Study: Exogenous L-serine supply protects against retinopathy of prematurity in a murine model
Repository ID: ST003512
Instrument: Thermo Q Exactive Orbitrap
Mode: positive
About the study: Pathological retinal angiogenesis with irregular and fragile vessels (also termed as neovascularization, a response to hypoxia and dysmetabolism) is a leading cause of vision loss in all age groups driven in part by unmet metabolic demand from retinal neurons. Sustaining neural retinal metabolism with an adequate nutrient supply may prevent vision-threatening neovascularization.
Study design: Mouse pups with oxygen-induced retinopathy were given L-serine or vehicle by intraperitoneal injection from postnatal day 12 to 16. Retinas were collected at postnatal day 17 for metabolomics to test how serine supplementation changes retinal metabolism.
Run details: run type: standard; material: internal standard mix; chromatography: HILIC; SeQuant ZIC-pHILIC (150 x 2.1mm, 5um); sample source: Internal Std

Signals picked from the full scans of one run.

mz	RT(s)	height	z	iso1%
472.785	1316	1.0e4	-	-
266.053	1316	8.7e3	-	-
81.070	1316	6.9e3	-	-
478.793	1317	3.7e4	-	-
252.889	1317	1.7e4	-	-
374.827	1317	1.4e4	-	-
502.837	1317	9.9e3	-	-
146.931	1317	9.4e3	-	-
186.917	1317	8.9e3	-	-
359.239	1317	8.3e3	-	-
496.765	1317	6.4e3	-	-
602.793	1317	6.4e3	-	-
480.855	1317	6.0e3	-	-
105.953	1319	4.0e4	-	-
436.840	1319	9.3e3	-	-
414.819	1319	8.9e3	-	-
140.917	1320	6.7e3	-	-
380.873	1321	3.4e4	-	-
334.873	1321	2.8e4	-	-
446.845	1321	2.2e4	-	-
584.757	1321	1.9e4	-	-
292.881	1321	1.6e4	-	-
690.721	1321	8.7e3	-	-
674.747	1321	8.5e3	-	-
424.863	1321	8.0e3	-	-
540.793	1321	7.8e3	-	-
586.820	1321	6.5e3	-	-
462.819	1323	3.6e4	-	-
80.954	1323	3.2e4	-	-
502.811	1323	2.0e4	-	-
208.938	1323	2.0e4	-	-
318.899	1323	1.9e4	-	-
608.775	1323	1.2e4	-	-
296.917	1323	1.2e4	-	-
486.837	1323	1.1e4	-	-
624.749	1323	1.0e4	-	-
314.901	1323	9.1e3	-	-
78.357	1323	6.9e3	-	-
552.808	1323	6.8e3	-	-
243.157	1323	6.1e3	-	-
